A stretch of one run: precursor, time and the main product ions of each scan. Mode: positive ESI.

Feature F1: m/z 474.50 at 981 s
{"mz": [104.105, 125.000, 184.073, 299.143, 341.017, 415.305, 445.120, 446.124, 453.170, 453.252, 461.309, 463.246, 464.291, 465.273],
 "intensity": [205, 70, 999, 78, 117, 74, 102, 75, 74, 106, 81, 122, 303, 181]}

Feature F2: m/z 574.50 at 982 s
{"mz": [337.276, 367.338, 464.284, 465.289, 466.282, 482.293, 500.304, 517.335, 559.202, 559.315, 560.211, 561.325, 562.372, 563.335],
 "intensity": [312, 146, 999, 372, 101, 178, 135, 130, 205, 76, 105, 311, 83, 163]}

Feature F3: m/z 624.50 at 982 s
{"mz": [355.072, 361.273, 520.246, 603.294, 604.299, 610.180, 611.191, 612.183, 616.174, 617.177, 617.360, 618.201, 619.361, 621.335],
 "intensity": [497, 546, 459, 552, 288, 746, 323, 291, 999, 396, 389, 383, 410, 365]}

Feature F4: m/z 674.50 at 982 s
{"mz": [329.152, 543.223, 616.170, 617.170, 651.373, 657.307, 659.263, 660.279, 661.253, 661.388, 662.256, 662.386, 663.376, 671.302],
 "intensity": [510, 280, 379, 264, 267, 583, 999, 458, 704, 535, 249, 458, 260, 228]}

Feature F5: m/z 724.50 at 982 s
{"mz": [184.072, 343.070, 495.108, 513.126, 701.229, 702.240, 705.416, 707.413, 709.411, 710.409, 717.214, 718.220, 719.229, 719.398],
 "intensity": [227, 280, 164, 335, 403, 212, 588, 168, 172, 205, 999, 477, 332, 207]}

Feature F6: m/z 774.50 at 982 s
{"mz": [339.269, 357.279, 358.284, 359.286, 375.290, 749.583, 754.428, 755.413, 758.222, 760.229, 764.392, 767.582, 769.434, 772.543],
 "intensity": [62, 999, 299, 53, 251, 64, 62, 53, 65, 53, 50, 72, 62, 65]}

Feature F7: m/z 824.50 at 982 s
{"mz": [357.279, 375.287, 415.282, 416.285, 431.256, 432.257, 433.255, 785.594, 786.588, 806.566, 807.562, 808.560, 814.548, 820.517],
 "intensity": [246, 85, 353, 107, 999, 312, 112, 223, 111, 124, 267, 109, 56, 60]}

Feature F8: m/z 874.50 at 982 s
{"mz": [410.322, 431.258, 469.218, 489.215, 494.320, 505.193, 532.276, 785.604, 856.526, 857.385, 858.404, 861.464, 863.392, 866.534],
 "intensity": [500, 778, 533, 895, 720, 999, 490, 997, 446, 926, 808, 694, 434, 742]}

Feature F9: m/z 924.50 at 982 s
{"mz": [455.315, 516.305, 517.320, 532.278, 533.282, 559.218, 894.336, 903.526, 907.441, 909.354, 909.469, 911.387, 921.271, 922.511],
 "intensity": [216, 999, 225, 919, 393, 214, 287, 230, 315, 240, 230, 325, 274, 275]}

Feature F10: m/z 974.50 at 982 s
{"mz": [532.280, 533.284, 597.291, 601.109, 951.449, 951.528, 954.651, 959.378, 966.415, 967.368, 969.401, 969.622, 970.606, 971.390],
 "intensity": [892, 511, 472, 529, 999, 559, 456, 489, 475, 725, 478, 773, 632, 478]}

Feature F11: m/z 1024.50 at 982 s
{"mz": [532.280, 542.221, 616.174, 618.197, 1004.516, 1008.194, 1008.464, 1009.476, 1011.594, 1012.387, 1015.351, 1017.129, 1017.391, 1022.325],
 "intensity": [404, 303, 999, 539, 343, 354, 635, 602, 466, 401, 289, 332, 355, 311]}

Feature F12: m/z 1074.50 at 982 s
{"mz": [532.286, 578.411, 579.414, 694.129, 1051.351, 1052.553, 1058.620, 1059.303, 1059.718, 1062.433, 1066.796, 1069.635, 1071.580, 1072.501],
 "intensity": [423, 572, 389, 455, 454, 664, 488, 453, 419, 999, 455, 547, 526, 532]}

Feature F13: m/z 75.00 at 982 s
{"mz": [51.025, 53.003, 53.038, 55.053, 56.048, 57.059, 59.050, 60.049, 60.080, 61.027, 65.038, 69.045, 70.068, 73.061],
 "intensity": [49, 121, 92, 55, 47, 61, 999, 133, 49, 112, 55, 167, 48, 49]}

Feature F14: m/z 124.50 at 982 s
{"mz": [58.066, 59.049, 59.072, 65.038, 73.064, 91.054, 93.058, 107.069, 108.080, 109.011, 109.076, 118.087, 119.082, 122.096],
 "intensity": [688, 338, 153, 207, 158, 111, 145, 111, 103, 130, 134, 999, 113, 161]}

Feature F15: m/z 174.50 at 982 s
{"mz": [115.057, 121.027, 133.066, 135.045, 149.022, 151.106, 156.048, 158.153, 159.154, 162.117, 163.037, 163.115, 167.066, 171.086],
 "intensity": [231, 219, 202, 699, 652, 229, 296, 999, 214, 195, 195, 202, 220, 362]}

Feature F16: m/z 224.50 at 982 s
{"mz": [91.054, 93.070, 95.083, 119.085, 145.100, 149.023, 159.064, 163.041, 165.056, 203.145, 205.158, 206.164, 219.174, 220.184],
 "intensity": [192, 216, 177, 194, 177, 851, 309, 191, 244, 280, 999, 247, 281, 318]}

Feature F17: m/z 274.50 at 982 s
{"mz": [149.022, 150.025, 201.045, 205.084, 221.147, 253.179, 256.296],
 "intensity": [999, 114, 40, 80, 40, 42, 115]}

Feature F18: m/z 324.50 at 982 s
{"mz": [129.019, 143.036, 163.108, 167.035, 185.081, 217.106, 259.158, 302.306, 307.180, 309.206, 312.331, 314.337, 315.191, 319.177],
 "intensity": [476, 249, 187, 231, 999, 460, 226, 199, 270, 230, 421, 203, 195, 388]}

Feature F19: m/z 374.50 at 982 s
{"mz": [133.102, 135.118, 147.118, 149.134, 161.134, 247.171, 275.204, 339.270, 353.210, 357.132, 357.280, 358.285, 359.287, 372.312],
 "intensity": [89, 105, 97, 88, 115, 84, 101, 130, 90, 113, 999, 451, 80, 118]}

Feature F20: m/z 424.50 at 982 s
{"mz": [119.085, 357.279, 358.283, 359.285, 375.291, 401.216, 407.284, 408.290, 409.154, 410.325, 415.124, 415.284, 416.292, 419.223],
 "intensity": [59, 999, 337, 62, 148, 79, 58, 84, 98, 110, 69, 140, 57, 76]}

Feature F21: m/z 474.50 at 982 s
{"mz": [104.108, 184.074, 185.074, 341.018, 415.304, 429.091, 445.123, 453.249, 461.244, 463.250, 464.291, 465.274, 469.222, 471.295],
 "intensity": [194, 999, 92, 126, 72, 75, 119, 86, 84, 86, 281, 236, 95, 75]}

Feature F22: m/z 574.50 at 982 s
{"mz": [337.275, 338.275, 367.337, 464.284, 465.288, 466.291, 482.292, 500.305, 517.332, 559.200, 560.202, 561.338, 562.322, 563.334],
 "intensity": [329, 94, 163, 999, 341, 126, 176, 116, 91, 242, 147, 299, 89, 204]}

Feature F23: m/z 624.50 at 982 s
{"mz": [337.274, 355.068, 361.274, 520.245, 603.294, 605.319, 610.178, 611.185, 616.174, 617.183, 617.357, 618.180, 619.366, 621.301],
 "intensity": [169, 254, 360, 243, 475, 227, 392, 210, 999, 404, 316, 259, 286, 162]}

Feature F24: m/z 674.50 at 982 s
{"mz": [329.147, 616.178, 617.182, 654.134, 655.331, 657.305, 658.310, 659.272, 660.258, 661.255, 661.389, 662.250, 663.374, 671.298],
 "intensity": [507, 515, 227, 230, 224, 992, 231, 999, 263, 872, 465, 706, 326, 300]}

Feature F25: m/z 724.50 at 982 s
{"mz": [184.074, 343.074, 513.129, 655.122, 701.223, 703.375, 705.408, 706.428, 709.422, 712.407, 715.361, 717.218, 718.218, 719.288],
 "intensity": [220, 317, 232, 230, 350, 272, 309, 280, 324, 221, 214, 999, 356, 204]}

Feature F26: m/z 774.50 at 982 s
{"mz": [339.270, 357.280, 358.284, 375.289, 376.291, 393.300, 749.586, 750.568, 767.585, 769.449],
 "intensity": [41, 999, 335, 212, 48, 47, 55, 49, 60, 45]}

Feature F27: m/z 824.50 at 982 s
{"mz": [357.281, 358.282, 375.293, 410.330, 415.285, 416.286, 431.259, 432.262, 433.257, 785.595, 786.592, 806.576, 807.575, 820.510],
 "intensity": [355, 104, 96, 112, 282, 98, 999, 289, 106, 345, 228, 103, 282, 92]}

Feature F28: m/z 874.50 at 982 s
{"mz": [469.211, 489.211, 505.186, 857.380, 858.379, 858.451, 858.549, 860.424, 861.510, 865.538, 867.483, 868.516, 871.503, 872.521],
 "intensity": [442, 797, 422, 999, 393, 394, 471, 539, 560, 541, 334, 315, 336, 375]}

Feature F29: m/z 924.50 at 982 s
{"mz": [516.312, 517.311, 532.282, 533.275, 543.148, 900.546, 903.938, 904.812, 906.506, 907.428, 911.413, 918.820, 919.478, 921.468],
 "intensity": [714, 361, 999, 333, 319, 410, 282, 281, 336, 490, 556, 296, 361, 669]}

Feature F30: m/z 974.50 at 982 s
{"mz": [516.313, 532.274, 579.278, 946.460, 950.619, 955.265, 956.160, 958.122, 958.801, 959.500, 960.556, 961.596, 969.249, 969.590],
 "intensity": [550, 999, 381, 387, 388, 455, 422, 389, 423, 476, 505, 408, 395, 394]}

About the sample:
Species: Homo sapiens
Mass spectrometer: TripleTOF 5600+
Study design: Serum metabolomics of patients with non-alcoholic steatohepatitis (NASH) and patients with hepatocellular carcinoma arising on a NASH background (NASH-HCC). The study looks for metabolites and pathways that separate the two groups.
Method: SWATH positive mode
Material: serum
Clinical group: NASH with hepatocellular carcinoma
Data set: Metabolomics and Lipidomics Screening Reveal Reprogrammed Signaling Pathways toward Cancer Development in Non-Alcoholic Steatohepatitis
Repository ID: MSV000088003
